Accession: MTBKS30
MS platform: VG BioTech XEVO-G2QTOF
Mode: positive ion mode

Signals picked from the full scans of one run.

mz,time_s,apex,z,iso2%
339.072,125,1.4e2,-,-
152.075,125,1.2e2,-,-
129.017,125,3.3e2,-,-
251.137,125,2.9e2,-,-
318.039,125,2.6e2,-,-
287.107,125,2.1e2,-,-
120.079,125,2.1e2,-,-
167.070,125,1.3e2,-,-
153.128,125,1.1e2,-,-
109.026,125,1.1e2,-,-
186.957,126,2.0e2,-,-
153.138,126,2.0e2,-,-
365.137,126,1.4e2,-,-
132.099,126,1.4e2,-,-
310.188,126,4.0e2,-,-
128.951,126,3.2e2,-,-
282.157,126,2.3e2,-,-
98.982,126,1.2e2,-,-
538.146,126,1.2e2,-,-
287.117,126,1.2e2,-,-
110.019,126,2.1e2,-,-
538.125,126,1.5e2,-,-
151.031,126,1.1e2,-,-
202.950,126,3.5e2,-,-
121.027,126,2.2e2,-,-
157.011,126,1.7e2,-,-
195.108,126,1.2e2,-,-
197.057,126,2.3e2,-,-
426.015,126,1.1e2,-,-
182.984,127,1.7e2,-,-
112.019,127,1.3e2,-,-
128.947,127,2.1e2,-,-
209.088,127,1.3e2,-,-
352.233,127,2.4e2,-,-
209.044,127,3.3e2,-,-
476.125,127,2.2e2,-,-
141.956,127,1.8e2,-,-
197.061,127,1.2e2,-,-
345.153,128,2.2e2,-,-
311.137,128,2.2e2,-,-
88.112,128,1.7e2,-,-
139.037,128,1.5e2,-,-
506.132,128,3.5e2,1,-
225.089,128,3.1e2,-,-
293.119,128,2.5e2,-,-
382.193,128,2.1e2,-,-
111.045,128,1.7e2,-,-
169.051,128,1.4e2,-,-
182.055,128,1.1e2,-,-
371.096,129,3.4e2,-,-
150.071,129,3.3e2,-,-
460.213,129,2.6e2,-,-
418.160,129,1.8e2,-,-
489.212,129,1.2e2,-,-
209.553,129,1.1e2,-,-
313.089,129,2.6e2,-,-
426.032,129,2.3e2,-,-
190.108,129,2.2e2,-,-
468.047,129,1.9e2,-,-
217.540,129,1.6e2,-,-
395.094,129,1.5e2,-,-
370.242,130,2.5e2,-,-
157.051,130,2.1e2,-,-
337.101,130,1.8e2,-,-
137.024,130,1.1e2,-,-
150.074,130,4.0e2,-,-
353.088,130,3.4e2,-,-
321.095,130,2.8e2,-,-
798.122,130,1.8e2,1,-
182.080,130,1.3e2,-,-
796.120,130,1.2e2,-,-
382.057,130,1.2e2,-,-
182.982,130,2.1e2,-,-
179.033,130,1.8e2,-,-
413.072,130,1.3e2,-,-
225.085,130,1.3e2,-,-
139.039,131,2.4e2,-,-
443.163,131,2.2e2,-,-
147.063,131,2.2e2,-,-
388.116,131,1.4e2,-,-
181.047,131,2.7e2,-,-
388.125,131,2.2e2,-,-
291.078,133,3.0e2,-,-
202.951,133,3.4e2,-,-
129.053,133,2.0e2,-,-
171.993,133,1.9e2,-,-
148.060,133,1.4e2,-,-
153.053,133,1.4e2,-,-
112.018,133,1.1e2,-,-
427.202,134,3.1e2,-,-
327.114,134,1.6e2,-,-
138.053,134,3.9e2,-,-
186.951,134,1.9e2,-,-
139.001,134,1.6e2,-,-
154.989,134,1.2e2,-,-
128.945,134,1.8e2,-,-
258.135,134,1.3e2,-,-
135.043,134,1.1e2,-,-
181.051,135,2.5e2,-,-
302.067,135,2.0e2,-,-
